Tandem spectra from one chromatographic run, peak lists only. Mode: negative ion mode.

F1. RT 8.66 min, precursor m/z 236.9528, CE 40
Mass|Rel. Int.
59.0139|8623
60.0175|439
99.9258|252
100.9336|257
116.9287|10000
133.9689|376
162.9163|462
177.9588|319
194.9823|434
201.0715|1183
202.0788|3164
203.0873|3184

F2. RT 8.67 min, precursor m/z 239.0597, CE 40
Mass|Rel. Int.
59.0139|1420
61.9883|217
74.9908|1089
91.0223|1093
115.9209|749
116.9289|1459
117.9283|229
118.9268|451
149.0100|373
194.9060|908
201.0724|1227
202.0788|4307
203.0870|4045
223.0284|10000
223.0572|252

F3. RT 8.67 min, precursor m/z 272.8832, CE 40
Mass|Rel. Int.
116.9286|10000
170.1314|369
201.0713|2676
202.0788|9072
203.0869|8433
212.9190|348
272.8826|2028

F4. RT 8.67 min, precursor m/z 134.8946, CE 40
Mass|Rel. Int.
66.0098|82
99.9258|443
134.8946|10000

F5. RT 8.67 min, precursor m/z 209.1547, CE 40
Mass|Rel. Int.
99.9265|887
134.8954|1011
201.0713|3586
202.0555|365
202.0788|9873
203.0490|360
203.0872|10000
209.1546|4338

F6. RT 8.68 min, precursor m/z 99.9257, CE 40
Mass|Rel. Int.
50.2822|323
99.9258|10000

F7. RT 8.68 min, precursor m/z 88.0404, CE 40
Mass|Rel. Int.
54.6326|1183
64.4778|1116
80.6959|1324
88.0403|10000

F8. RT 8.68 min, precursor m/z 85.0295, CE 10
Mass|Rel. Int.
53.9099|1243
85.0296|10000

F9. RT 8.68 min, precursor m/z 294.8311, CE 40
Mass|Rel. Int.
116.9287|2175
157.8692|386
201.0715|2761
202.0788|10000
203.0866|9429
259.8187|1304
276.8203|5542
294.8323|1187

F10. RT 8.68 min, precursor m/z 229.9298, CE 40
Mass|Rel. Int.
87.1045|339
172.8846|363
201.0715|2644
202.0788|10000
202.9775|476
203.0866|8652

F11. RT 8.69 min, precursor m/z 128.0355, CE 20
Mass|Rel. Int.
99.9944|1204
128.0354|10000

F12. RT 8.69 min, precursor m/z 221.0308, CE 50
Mass|Rel. Int.
59.0139|2448
81.0797|364
93.8667|476
115.9211|1168
125.9048|396
138.9110|867
146.0152|474
156.9213|4187
180.1911|509
192.0699|439
201.0711|2996
202.0788|10000
203.0866|9048

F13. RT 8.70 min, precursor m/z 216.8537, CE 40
Mass|Rel. Int.
59.0139|2634
99.9260|518
116.9286|7817
174.9924|388
199.8272|293
199.8512|10000
199.8755|276
201.0712|1359
202.0788|3950
203.0871|3530
216.8539|7495

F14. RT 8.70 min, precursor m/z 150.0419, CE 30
Mass|Rel. Int.
133.0159|9352
150.0417|10000

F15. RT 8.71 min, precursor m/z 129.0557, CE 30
Mass|Rel. Int.
55.6233|3342
62.3265|3293
129.0560|10000

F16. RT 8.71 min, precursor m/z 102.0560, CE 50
Mass|Rel. Int.
84.8065|8639
92.7532|10000

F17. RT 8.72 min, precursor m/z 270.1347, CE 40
Mass|Rel. Int.
138.0691|485
139.0771|570
201.0712|2314
202.0788|10000
203.0867|8647
270.1346|1414

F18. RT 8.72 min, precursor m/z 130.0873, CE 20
Mass|Rel. Int.
66.3487|274
86.0610|363
130.0874|10000

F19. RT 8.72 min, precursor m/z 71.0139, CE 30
Mass|Rel. Int.
70.8450|3250
71.0141|10000

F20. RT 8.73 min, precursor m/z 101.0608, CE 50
Mass|Rel. Int.
51.9015|356
101.0609|10000

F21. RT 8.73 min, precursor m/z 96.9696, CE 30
Mass|Rel. Int.
61.9980|646
76.9701|786
78.9591|10000
85.0991|677
96.9697|5396

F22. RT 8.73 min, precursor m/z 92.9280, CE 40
Mass|Rel. Int.
64.0067|565
65.0146|10000
66.0098|6210
92.9280|3318

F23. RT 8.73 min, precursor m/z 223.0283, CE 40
Mass|Rel. Int.
61.9886|533
74.9909|1155
75.9904|463
126.1373|338
149.0101|399
150.0089|837
150.8465|336
201.0711|3374
202.0788|10000
203.0868|9570
207.9966|573

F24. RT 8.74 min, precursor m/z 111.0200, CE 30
Mass|Rel. Int.
101.9387|1818
111.0199|10000

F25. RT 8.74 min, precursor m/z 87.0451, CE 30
Mass|Rel. Int.
58.9807|1814
85.4953|1565
87.0450|10000

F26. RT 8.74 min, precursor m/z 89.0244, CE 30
Mass|Rel. Int.
89.0243|10000

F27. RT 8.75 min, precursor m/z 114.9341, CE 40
Mass|Rel. Int.
84.9390|248
97.9314|2217
99.0417|70
99.9258|157
105.0584|73
114.9342|10000

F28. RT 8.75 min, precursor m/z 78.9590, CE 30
Mass|Rel. Int.
50.6854|826
78.9592|10000

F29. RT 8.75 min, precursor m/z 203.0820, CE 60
Mass|Rel. Int.
59.0139|2265
120.0636|1327
201.0716|10000

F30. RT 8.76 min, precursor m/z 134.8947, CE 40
Mass|Rel. Int.
66.0098|82
99.9258|409
134.8947|10000

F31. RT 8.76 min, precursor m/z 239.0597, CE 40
Mass|Rel. Int.
59.0137|1203
74.9908|783
91.0221|803
93.0013|285
115.9206|828
116.9286|1453
118.9265|204
142.9259|252
149.0103|331
194.9056|873
201.0714|1379
202.0558|280
202.0788|4177
202.1027|230
203.0866|3774
206.9976|263
222.9999|279
223.0068|203
223.0282|10000
223.0562|354

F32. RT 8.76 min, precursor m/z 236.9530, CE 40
Mass|Rel. Int.
59.0138|7803
60.0174|415
99.9258|370
100.9336|235
116.9285|10000
133.9686|430
162.9164|344
177.9032|322
177.9588|325
192.9845|202
194.9822|525
201.0722|1290
202.0788|4895
203.0868|4224

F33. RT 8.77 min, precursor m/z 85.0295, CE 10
Mass|Rel. Int.
65.0966|1599
85.0296|10000

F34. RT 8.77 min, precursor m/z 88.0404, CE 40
Mass|Rel. Int.
65.3549|1102
88.0403|10000

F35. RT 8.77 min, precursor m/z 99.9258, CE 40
Mass|Rel. Int.
57.1625|312
62.5193|277
99.9258|10000

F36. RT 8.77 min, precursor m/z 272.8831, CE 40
Mass|Rel. Int.
70.9865|265
116.9286|7778
168.9273|338
175.0748|343
201.0717|2715
202.0788|10000
203.0868|8188
265.9149|279
272.8844|1305

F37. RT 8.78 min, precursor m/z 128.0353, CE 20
Mass|Rel. Int.
99.9944|1072
118.9023|402
128.0353|10000

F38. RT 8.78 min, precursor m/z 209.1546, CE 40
Mass|Rel. Int.
54.9758|553
84.0410|398
99.9259|1118
109.9713|422
134.8945|728
161.9173|378
201.0716|3088
202.0788|10000
202.1027|479
203.0869|9526
209.1551|4421

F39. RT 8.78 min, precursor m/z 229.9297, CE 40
Mass|Rel. Int.
201.0721|2646
202.0788|10000
203.0522|369
203.0868|8379

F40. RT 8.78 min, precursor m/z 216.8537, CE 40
Mass|Rel. Int.
59.0139|1868
99.9261|367
116.9286|7319
174.9932|384
199.8271|294
199.8511|10000
201.0714|1320
202.0788|3665
203.0871|3677
216.8538|6836

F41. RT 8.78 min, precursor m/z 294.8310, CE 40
Mass|Rel. Int.
71.0002|314
116.9289|1449
176.8962|922
194.9063|335
201.0714|2362
202.0788|10000
203.0867|7739
225.8651|337
259.8183|1061
276.8204|5386
294.8331|1051

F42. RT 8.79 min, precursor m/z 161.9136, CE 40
Mass|Rel. Int.
66.0099|407
93.0217|280
115.9207|10000
117.9289|1184
120.0316|300
143.9260|268
161.9140|2257

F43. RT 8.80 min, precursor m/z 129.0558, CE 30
Mass|Rel. Int.
56.1556|4014
73.5969|5151
109.5141|4858
113.8178|4272
118.5978|3943
129.0561|10000

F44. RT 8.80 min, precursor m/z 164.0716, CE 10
Mass|Rel. Int.
120.0308|3014
164.0717|10000

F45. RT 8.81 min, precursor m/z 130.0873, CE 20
Mass|Rel. Int.
66.0705|274
75.8773|250
85.4014|326
98.4640|250
130.0872|10000

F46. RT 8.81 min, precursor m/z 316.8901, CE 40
Mass|Rel. Int.
59.0141|366
116.9287|9658
176.8951|611
194.9056|2441
201.0715|2959
202.0788|9087
203.0869|10000
229.1594|1954
250.0789|394

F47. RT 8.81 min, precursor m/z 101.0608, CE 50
Mass|Rel. Int.
87.1089|322
101.0608|10000

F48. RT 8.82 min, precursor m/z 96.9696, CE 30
Mass|Rel. Int.
78.9590|10000
96.9697|6704

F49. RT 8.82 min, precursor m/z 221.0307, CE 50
Mass|Rel. Int.
59.0137|1949
63.0665|336
115.9210|1307
138.9106|934
156.9212|4556
159.8333|406
178.9830|542
201.0719|2656
202.0788|10000
203.0868|8809

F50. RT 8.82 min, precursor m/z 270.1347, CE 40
Mass|Rel. Int.
138.0698|561
139.0773|432
153.9299|460
191.9454|337
201.0717|3633
202.0788|10000
203.0867|9849
223.1331|415
270.1339|834

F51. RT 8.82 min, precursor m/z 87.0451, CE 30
Mass|Rel. Int.
51.4687|2202
53.6870|1846
83.2945|1918
87.0450|10000

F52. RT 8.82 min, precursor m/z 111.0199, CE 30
Mass|Rel. Int.
68.0260|2905
111.0204|10000

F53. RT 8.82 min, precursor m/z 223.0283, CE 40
Mass|Rel. Int.
61.9882|708
66.8902|359
74.9906|1896
75.9903|624
149.0100|660
150.0108|862
187.8755|509
201.0714|2817
202.0788|9937
203.0866|10000
205.8854|448
207.9965|875
220.9771|414

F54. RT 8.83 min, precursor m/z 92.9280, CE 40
Mass|Rel. Int.
65.0145|10000
66.0098|7451
92.9281|5676

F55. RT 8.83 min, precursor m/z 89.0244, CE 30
Mass|Rel. Int.
64.0539|530
89.0244|10000

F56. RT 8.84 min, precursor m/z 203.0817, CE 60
Mass|Rel. Int.
59.0143|1816
149.8844|1696
201.0712|10000

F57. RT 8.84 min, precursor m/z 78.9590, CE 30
Mass|Rel. Int.
63.2832|1065
68.8901|1137
78.9591|10000

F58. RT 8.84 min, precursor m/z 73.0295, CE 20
Mass|Rel. Int.
64.9993|10000

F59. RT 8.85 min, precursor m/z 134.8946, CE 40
Mass|Rel. Int.
66.0098|82
99.9258|456
134.8947|10000

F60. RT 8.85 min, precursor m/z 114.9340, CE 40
Mass|Rel. Int.
84.9390|191
97.9314|2240
99.9257|272
114.9342|10000

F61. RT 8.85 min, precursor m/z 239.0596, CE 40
Mass|Rel. Int.
59.0139|975
61.9885|246
74.9910|706
91.0221|1033
115.9207|721
116.9287|1652
142.9257|381
149.0098|395
194.9059|989
201.0709|953
202.0788|3855
203.0866|3838
206.9977|338
222.9999|315
223.0284|10000
223.0575|269

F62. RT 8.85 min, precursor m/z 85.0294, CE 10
Mass|Rel. Int.
57.9934|1448
85.0296|10000

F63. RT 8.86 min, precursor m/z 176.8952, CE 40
Mass|Rel. Int.
51.9245|2668
72.9079|2374
76.9703|7026
94.9807|5283
116.9289|5327
130.1019|2405
132.9723|2505
176.8957|10000

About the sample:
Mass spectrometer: Thermo Orbitrap Exploris 120
This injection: run type: pooled QC; chromatography: HILIC; Atlantis Premier BEH Z-HILIC Column (2.1 × 100 mm, 1.7 μm); material: Colon
Project: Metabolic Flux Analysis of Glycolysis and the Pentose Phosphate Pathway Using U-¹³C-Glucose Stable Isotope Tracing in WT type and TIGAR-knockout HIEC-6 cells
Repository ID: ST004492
